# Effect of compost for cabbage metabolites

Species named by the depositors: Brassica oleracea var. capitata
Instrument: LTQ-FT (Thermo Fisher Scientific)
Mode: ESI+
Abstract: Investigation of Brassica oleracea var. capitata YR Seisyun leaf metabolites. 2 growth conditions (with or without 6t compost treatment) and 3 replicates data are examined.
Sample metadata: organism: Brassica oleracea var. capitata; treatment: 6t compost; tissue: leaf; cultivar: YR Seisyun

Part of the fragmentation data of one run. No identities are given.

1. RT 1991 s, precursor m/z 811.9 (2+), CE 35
Small peaks: [667.1 / 1065.5 / 794.5]
Mid-size peaks: [681.0 / 723.0 / 666.2 / 793.7 / 802.2 / 1222.5 / 1066.5 / 1164.6 / 1166.5 / 728.6]
Big peaks: [736.8 / 737.5 / 680.3 / 788.5 / 1165.6]

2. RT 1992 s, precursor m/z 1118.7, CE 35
Big peaks: [840.4 / 954.9 / 794.4 / 872.5 / 758.5 / 656.4 / 793.5 / 737.3 / 374.2]

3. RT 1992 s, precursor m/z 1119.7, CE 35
Mid-size peaks: [1021.4 / 989.8 / 1075.2 / 1073.9]
Big peaks: [913.6 / 1061.5 / 391.5 / 1102.5 / 810.8 / 602.3 / 980.0 / 382.5 / 853.6 / 957.4 / 663.2 / 732.2 / 1083.6 / 882.5]

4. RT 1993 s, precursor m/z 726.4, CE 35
Mid-size peaks: [685.7 / 563.2 / 607.2 / 514.5 / 306.1 / 565.0 / 628.5 / 511.2 / 309.3 / 614.4]
Big peaks: [613.5 / 627.4 / 609.4 / 608.7 / 714.2 / 596.5 / 707.8 / 707.2]

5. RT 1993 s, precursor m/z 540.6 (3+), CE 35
Mid-size peaks: [264.2 / 327.5 / 480.6 / 310.1 / 496.3]
Big peaks: [582.7 / 736.6 / 462.5 / 522.7 / 898.7 / 680.3 / 491.0 / 723.1 / 523.6 / 505.3 / 438.4 / 457.2 / 482.9]

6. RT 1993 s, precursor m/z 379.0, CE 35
Big peaks: [311.0 / 310.0]

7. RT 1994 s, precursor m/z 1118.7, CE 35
Mid-size peaks: [818.2]
Big peaks: [704.3 / 742.0 / 876.2 / 682.5 / 794.3 / 956.5 / 1007.6 / 1100.6 / 860.4 / 980.6 / 962.8 / 602.8 / 795.8]

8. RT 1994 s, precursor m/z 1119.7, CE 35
Mid-size peaks: [742.0 / 755.4 / 1065.2 / 449.2 / 667.6]
Big peaks: [962.5 / 957.5 / 786.2 / 803.5 / 1061.0 / 795.8 / 794.4 / 989.2 / 1052.6 / 1001.4 / 1091.9 / 866.3 / 670.6]

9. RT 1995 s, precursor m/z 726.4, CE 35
Mid-size peaks: [469.6 / 414.4 / 632.6 / 628.7 / 463.4 / 481.0 / 685.4 / 487.1 / 482.0]
Big peaks: [627.4 / 613.3 / 707.2 / 609.3 / 608.3 / 571.6 / 689.3 / 596.5 / 708.0]

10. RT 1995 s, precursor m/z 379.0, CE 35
Big peaks: [311.0 / 310.0]

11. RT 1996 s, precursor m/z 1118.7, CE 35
Mid-size peaks: [989.6 / 1100.4 / 572.3 / 637.3 / 954.2 / 1059.4 / 955.1 / 776.4 / 792.3]
Big peaks: [1091.7 / 956.3 / 794.4 / 902.4 / 675.0 / 863.3 / 793.3 / 1090.8]

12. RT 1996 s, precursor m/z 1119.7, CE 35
Mid-size peaks: [485.2 / 777.3]
Big peaks: [989.6 / 1008.8 / 1020.8 / 956.8 / 617.3 / 565.4 / 910.8 / 999.0 / 682.4 / 810.4 / 917.2 / 945.7 / 903.2 / 666.6 / 535.7]

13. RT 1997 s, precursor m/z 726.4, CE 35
Mid-size peaks: [708.5 / 614.6 / 390.5 / 295.6 / 564.1 / 395.2 / 469.4 / 428.9 / 709.4 / 553.4]
Big peaks: [613.4 / 627.6 / 707.0 / 596.5 / 609.4 / 582.0 / 628.6 / 685.5]

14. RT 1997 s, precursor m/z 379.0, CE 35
Big peaks: [311.0 / 310.0]

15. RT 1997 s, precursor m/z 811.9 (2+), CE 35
Small peaks: [802.5 / 1223.6]
Mid-size peaks: [738.0 / 789.0 / 1165.6 / 1166.5 / 788.3 / 1164.7 / 666.3 / 723.5 / 666.9 / 793.7 / 681.5 / 722.8 / 1066.6 / 1222.6]
Big peaks: [737.0 / 680.5]

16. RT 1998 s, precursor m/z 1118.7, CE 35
Big peaks: [793.2 / 794.3 / 776.4 / 989.2 / 1101.5 / 723.4 / 1090.4 / 938.3 / 890.9 / 474.2 / 739.3 / 653.1]

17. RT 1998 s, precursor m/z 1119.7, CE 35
Mid-size peaks: [1091.3 / 572.4 / 921.3 / 971.4]
Big peaks: [1101.5 / 957.0 / 811.3 / 943.8 / 778.5 / 838.0 / 520.5 / 704.9 / 935.1 / 990.6 / 1083.5]

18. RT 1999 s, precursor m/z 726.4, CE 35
Mid-size peaks: [566.5 / 570.0 / 698.2 / 465.4 / 303.1]
Big peaks: [613.4 / 627.4 / 708.5 / 609.5 / 596.5 / 707.5 / 628.3 / 417.1 / 333.2 / 614.6 / 608.3 / 431.7 / 597.6]

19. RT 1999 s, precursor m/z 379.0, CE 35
Big peaks: [310.9 / 310.0]

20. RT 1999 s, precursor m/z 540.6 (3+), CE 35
Mid-size peaks: [354.5 / 308.2 / 327.2 / 481.3 / 512.4 / 568.7 / 403.6 / 427.3 / 497.2 / 490.5 / 523.3 / 509.7 / 808.3]
Big peaks: [736.4 / 384.4 / 288.1 / 522.2 / 461.4]

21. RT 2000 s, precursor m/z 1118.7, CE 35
Mid-size peaks: [1048.6 / 536.5 / 486.5 / 682.3 / 681.4 / 988.0 / 561.3 / 1047.5]
Big peaks: [779.6 / 956.4 / 340.2 / 935.4 / 615.3 / 668.6 / 1020.5 / 776.4 / 794.1]

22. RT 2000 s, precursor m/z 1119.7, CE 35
Mid-size peaks: [610.5 / 609.4 / 1101.5 / 715.7 / 1102.7]
Big peaks: [957.4 / 989.3 / 811.0 / 754.6 / 458.4 / 859.1 / 1091.6 / 1032.9 / 663.8]

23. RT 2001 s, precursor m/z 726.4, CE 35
Mid-size peaks: [360.6 / 293.2 / 582.5 / 690.4 / 352.4 / 517.1 / 395.4 / 474.3 / 289.4]
Big peaks: [627.4 / 707.2 / 614.4 / 613.4 / 609.1 / 708.4 / 596.5 / 608.3 / 628.6]

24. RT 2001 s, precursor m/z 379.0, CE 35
Big peaks: [311.0 / 310.0]

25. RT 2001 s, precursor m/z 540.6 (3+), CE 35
Mid-size peaks: [378.2 / 522.2 / 495.4 / 481.0 / 347.4 / 523.2 / 464.9 / 368.5 / 358.2 / 265.4 / 494.4]
Big peaks: [562.4 / 256.2 / 441.2 / 504.4 / 736.5 / 513.4 / 422.3]

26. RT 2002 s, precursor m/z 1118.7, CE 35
Mid-size peaks: [758.4 / 1100.4 / 1039.6 / 623.5 / 1086.6 / 661.6 / 1054.6 / 947.2]
Big peaks: [794.7 / 938.3 / 728.6 / 902.5 / 980.2 / 1084.5 / 956.2 / 955.1 / 782.5]

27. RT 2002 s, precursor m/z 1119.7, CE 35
Mid-size peaks: [763.1 / 1047.4]
Big peaks: [691.4 / 1091.7 / 598.8 / 606.9 / 1101.1 / 776.4 / 1073.8 / 863.7 / 940.4 / 764.4 / 989.4 / 941.5 / 938.8 / 939.6 / 957.3 / 777.2]

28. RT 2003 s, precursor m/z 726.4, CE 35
Mid-size peaks: [614.5 / 693.8 / 396.4 / 595.5 / 463.3 / 545.0 / 446.2 / 685.6 / 703.2 / 333.2 / 371.7]
Big peaks: [613.5 / 609.2 / 596.5 / 627.4 / 707.5 / 708.3 / 608.2]

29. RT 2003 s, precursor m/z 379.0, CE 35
Big peaks: [311.1 / 310.0]

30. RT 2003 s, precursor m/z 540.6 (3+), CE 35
Mid-size peaks: [523.5 / 255.2 / 238.2]
Big peaks: [525.5 / 378.4 / 454.9 / 521.8 / 511.9 / 247.0 / 496.8 / 495.1 / 909.5 / 451.0 / 522.6 / 411.4 / 453.2 / 449.5 / 426.8]

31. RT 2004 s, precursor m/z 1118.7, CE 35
Mid-size peaks: [923.5 / 553.2 / 938.5 / 810.8 / 794.2 / 892.9]
Big peaks: [956.3 / 1021.7 / 813.4 / 1082.6 / 776.5 / 937.9 / 664.3]

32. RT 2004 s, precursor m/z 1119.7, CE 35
Mid-size peaks: [940.8]
Big peaks: [763.7 / 822.7 / 1023.9 / 939.4 / 1075.2 / 419.0 / 1061.2 / 1076.4 / 335.0 / 838.1 / 1089.5 / 815.5 / 508.9 / 1101.1 / 1073.2 / 876.1 / 1091.9]

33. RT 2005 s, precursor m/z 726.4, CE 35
Mid-size peaks: [464.0 / 383.2 / 665.5 / 608.3 / 658.2 / 260.3 / 396.5 / 315.4 / 680.1 / 614.9]
Big peaks: [707.3 / 627.4 / 708.4 / 613.4 / 609.3 / 596.3 / 710.5 / 543.9]

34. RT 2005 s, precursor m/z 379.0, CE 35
Big peaks: [311.0 / 310.1]

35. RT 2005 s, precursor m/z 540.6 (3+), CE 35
Mid-size peaks: [399.5 / 508.3 / 420.7 / 522.5 / 483.0 / 495.1 / 422.4 / 842.3 / 505.5 / 176.1 / 397.0]
Big peaks: [679.9 / 523.2 / 1221.7 / 525.0 / 512.0 / 259.2 / 513.7]

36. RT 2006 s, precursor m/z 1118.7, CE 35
Mid-size peaks: [794.8 / 792.7]
Big peaks: [545.0 / 1082.3 / 989.7 / 956.7 / 744.5 / 794.1 / 1037.2 / 320.4 / 779.6 / 1100.1 / 938.3 / 1002.4 / 763.5 / 884.9 / 1029.6]

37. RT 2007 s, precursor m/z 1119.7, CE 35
Mid-size peaks: [917.9 / 939.4]
Big peaks: [812.6 / 481.9 / 1087.8 / 988.8 / 859.4 / 1101.8 / 725.4 / 696.3 / 793.6 / 795.4 / 1061.5]

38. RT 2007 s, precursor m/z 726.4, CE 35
Mid-size peaks: [685.4 / 612.9 / 680.5 / 378.5 / 563.3 / 570.5 / 628.3 / 611.5 / 637.2 / 595.5]
Big peaks: [613.5 / 708.5 / 627.4 / 608.2 / 596.5 / 609.3 / 707.6 / 614.6]

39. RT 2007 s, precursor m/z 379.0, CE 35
Big peaks: [311.0 / 310.0]

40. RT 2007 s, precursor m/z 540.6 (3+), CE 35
Big peaks: [522.3 / 626.6 / 523.0 / 493.6 / 454.2 / 423.1 / 497.8 / 512.4 / 472.3 / 510.0 / 361.1 / 195.1 / 405.5 / 508.4 / 379.3 / 736.3 / 256.7 / 327.0]

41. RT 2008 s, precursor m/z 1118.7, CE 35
Mid-size peaks: [792.3 / 1054.4 / 818.4]
Big peaks: [956.4 / 1100.6 / 938.6 / 955.3 / 962.5 / 989.6 / 665.4]

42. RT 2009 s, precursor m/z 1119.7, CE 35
Mid-size peaks: [972.7 / 834.5 / 985.5 / 1003.6 / 795.5 / 330.6 / 533.4]
Big peaks: [569.4 / 419.5 / 440.3 / 1044.6 / 940.5 / 957.4 / 906.8 / 917.4 / 1100.4 / 1091.5]

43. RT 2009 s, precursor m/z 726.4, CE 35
Mid-size peaks: [596.0 / 527.7 / 680.4 / 466.7 / 685.6 / 628.5 / 353.3 / 597.4 / 504.2 / 278.7 / 526.3]
Big peaks: [613.4 / 707.5 / 596.7 / 609.3 / 708.2 / 627.6 / 608.3]

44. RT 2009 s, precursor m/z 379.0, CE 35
Big peaks: [311.0 / 310.0]

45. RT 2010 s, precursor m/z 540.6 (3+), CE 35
Mid-size peaks: [338.9 / 443.5 / 465.1 / 485.4 / 297.5 / 380.1 / 304.5 / 936.5 / 484.0 / 440.7 / 523.1 / 357.1 / 472.1]
Big peaks: [491.2 / 387.4 / 745.0 / 309.0 / 327.2]

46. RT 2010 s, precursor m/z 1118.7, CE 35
Mid-size peaks: [617.4 / 1082.5 / 920.3]
Big peaks: [956.0 / 1069.3 / 1118.5 / 794.4 / 483.1 / 776.2 / 884.5 / 1065.3 / 753.2]

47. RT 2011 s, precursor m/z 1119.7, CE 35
Mid-size peaks: [602.5 / 463.8 / 939.2]
Big peaks: [957.3 / 795.4 / 1098.3 / 340.3 / 989.6 / 1092.1 / 672.2]

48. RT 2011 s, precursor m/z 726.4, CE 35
Mid-size peaks: [402.9 / 614.3 / 578.1 / 585.1 / 628.4 / 608.2 / 315.3 / 685.6 / 251.1 / 680.6 / 554.8 / 244.4]
Big peaks: [613.4 / 707.4 / 627.4 / 609.4 / 596.6 / 708.4]

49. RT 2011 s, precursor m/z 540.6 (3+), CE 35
Mid-size peaks: [257.5 / 360.2 / 496.9 / 277.1 / 496.1]
Big peaks: [485.1 / 736.4 / 512.4 / 480.6 / 513.6 / 509.4 / 523.3 / 297.1 / 278.2 / 522.3]

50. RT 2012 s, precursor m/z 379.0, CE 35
Big peaks: [311.0 / 310.0]

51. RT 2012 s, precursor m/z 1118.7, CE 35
Mid-size peaks: [1042.2 / 937.9 / 748.5 / 365.2 / 1091.5 / 1081.3 / 705.4 / 744.4]
Big peaks: [956.3 / 1087.4 / 792.4 / 1082.2 / 794.6 / 948.2 / 1030.3 / 661.2 / 610.2]

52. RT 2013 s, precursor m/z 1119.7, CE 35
Mid-size peaks: [752.0 / 683.3 / 690.5 / 1101.6 / 1059.4 / 796.3 / 990.7 / 584.4 / 529.3]
Big peaks: [957.3 / 980.5 / 795.5 / 870.4 / 958.7 / 1063.2 / 673.4 / 962.7 / 652.6]

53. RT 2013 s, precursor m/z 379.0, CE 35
Big peaks: [311.0 / 310.0]

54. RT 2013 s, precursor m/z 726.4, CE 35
Mid-size peaks: [293.2 / 563.3 / 628.7 / 555.5 / 572.5 / 401.9]
Big peaks: [596.5 / 609.2 / 613.6 / 627.4 / 708.4 / 679.6 / 672.4 / 612.9 / 608.2 / 610.6 / 695.1 / 707.6]

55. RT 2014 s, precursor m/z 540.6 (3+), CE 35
Mid-size peaks: [501.7 / 772.5 / 310.1]
Big peaks: [523.4 / 327.3 / 379.3 / 736.4 / 776.4 / 383.6 / 693.4 / 363.2 / 449.4 / 285.4 / 308.2 / 522.3 / 511.7 / 314.3 / 306.3]

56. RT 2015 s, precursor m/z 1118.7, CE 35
Small peaks: [477.3]
Mid-size peaks: [962.9 / 681.2 / 818.3 / 758.6 / 600.2 / 1100.6]
Big peaks: [955.9 / 1056.4 / 785.6 / 794.3 / 808.2 / 1063.4]

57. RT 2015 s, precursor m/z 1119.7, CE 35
Big peaks: [795.0 / 896.0 / 957.1 / 1091.7 / 638.2 / 955.9 / 1076.0 / 884.3 / 744.2 / 1063.0 / 794.2 / 801.2 / 1005.9 / 947.3 / 673.6 / 939.2 / 689.4 / 1049.8]

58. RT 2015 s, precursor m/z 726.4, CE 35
Mid-size peaks: [707.3 / 645.3 / 501.2 / 447.2 / 361.1 / 372.8 / 465.3 / 293.4 / 264.4 / 628.6 / 550.1 / 598.0]
Big peaks: [613.3 / 627.5 / 609.4 / 596.3 / 708.2 / 608.4]

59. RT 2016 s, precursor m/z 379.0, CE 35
Big peaks: [311.0 / 310.0]

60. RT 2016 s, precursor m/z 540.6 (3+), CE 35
Mid-size peaks: [325.2 / 327.6 / 233.4 / 441.4]
Big peaks: [512.6 / 309.9 / 555.6 / 475.2 / 522.4 / 179.6 / 289.4 / 642.4 / 267.3 / 467.2 / 523.5 / 524.4 / 504.3 / 509.6]

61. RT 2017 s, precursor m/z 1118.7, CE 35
Small peaks: [577.8 / 884.4]
Mid-size peaks: [1086.3 / 938.3 / 955.7 / 761.2 / 942.8 / 829.9 / 620.5 / 1075.5 / 860.2 / 1082.7]
Big peaks: [794.4 / 956.4]

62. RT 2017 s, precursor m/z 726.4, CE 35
Mid-size peaks: [531.2 / 418.1 / 305.1 / 687.3 / 491.3 / 679.7 / 341.3]
Big peaks: [609.0 / 627.4 / 614.5 / 613.5 / 707.4 / 584.6 / 264.2 / 708.3 / 628.3 / 596.4 / 501.4]

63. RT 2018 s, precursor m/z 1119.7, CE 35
Small peaks: [744.3]
Mid-size peaks: [791.8 / 777.5 / 759.2 / 907.3 / 528.2 / 485.3 / 841.2 / 521.8 / 553.4 / 816.0 / 705.7 / 921.3 / 1065.4]
Big peaks: [957.3 / 795.4 / 956.5 / 1083.4]

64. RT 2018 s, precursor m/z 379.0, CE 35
Big peaks: [311.0 / 310.0]

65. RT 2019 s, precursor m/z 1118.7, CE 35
Small peaks: [884.5 / 1100.2 / 655.1 / 376.4 / 655.8]
Mid-size peaks: [920.4 / 705.4 / 938.3 / 795.6 / 1044.7 / 609.5 / 733.4 / 1082.4 / 671.4 / 776.1 / 902.4]
Big peaks: [956.4 / 794.5]

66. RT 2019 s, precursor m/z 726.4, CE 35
Mid-size peaks: [469.3 / 585.4 / 647.9 / 702.7 / 415.4 / 389.2 / 387.9 / 563.3 / 685.4 / 417.2]
Big peaks: [613.4 / 596.4 / 627.4 / 708.4 / 628.5 / 609.3 / 608.2 / 707.4]

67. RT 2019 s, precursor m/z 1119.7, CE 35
Small peaks: [485.4 / 690.3 / 1091.7 / 962.7]
Mid-size peaks: [920.8 / 500.4 / 1068.7 / 956.3 / 674.0 / 921.5 / 909.7]
Big peaks: [957.4 / 795.1]

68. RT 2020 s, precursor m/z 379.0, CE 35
Big peaks: [311.0 / 310.0]

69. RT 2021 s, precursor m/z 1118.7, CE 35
Small peaks: [994.1 / 954.0 / 447.3 / 593.6 / 1046.4]
Mid-size peaks: [1082.5 / 902.4 / 638.1 / 740.4 / 673.3 / 450.5 / 938.5 / 915.7 / 707.5 / 776.3]
Big peaks: [794.2 / 956.6 / 955.9]

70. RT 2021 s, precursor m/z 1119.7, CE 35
Small peaks: [819.6 / 794.6 / 784.5]
Mid-size peaks: [1081.7 / 939.5 / 957.8 / 777.4 / 1075.6 / 829.6 / 514.5 / 1076.8 / 848.5 / 1073.5 / 575.7 / 867.4 / 760.5]
Big peaks: [957.1 / 795.2]

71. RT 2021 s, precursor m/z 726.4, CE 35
Mid-size peaks: [333.3 / 614.3 / 717.1 / 343.3 / 307.7 / 515.4 / 473.3]
Big peaks: [627.5 / 613.4 / 708.3 / 707.4 / 596.3 / 608.2 / 514.2 / 609.0 / 628.5 / 609.9 / 685.4]

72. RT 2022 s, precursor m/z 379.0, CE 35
Big peaks: [311.0 / 310.0]

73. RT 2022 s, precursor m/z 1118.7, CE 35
Mid-size peaks: [1082.3 / 818.4 / 883.2 / 429.4 / 962.4 / 1000.7 / 1100.2 / 671.5 / 1064.3 / 673.4 / 1046.6 / 1101.0 / 902.6 / 705.6 / 666.6]
Big peaks: [956.3 / 794.4 / 793.7]

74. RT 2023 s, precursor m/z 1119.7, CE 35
Mid-size peaks: [1047.3 / 655.8 / 655.1 / 450.5 / 777.6 / 1083.3 / 1075.7 / 728.5 / 577.4 / 775.9 / 714.6 / 883.6 / 878.7]
Big peaks: [957.6 / 957.0 / 795.3 / 706.5 / 794.2]
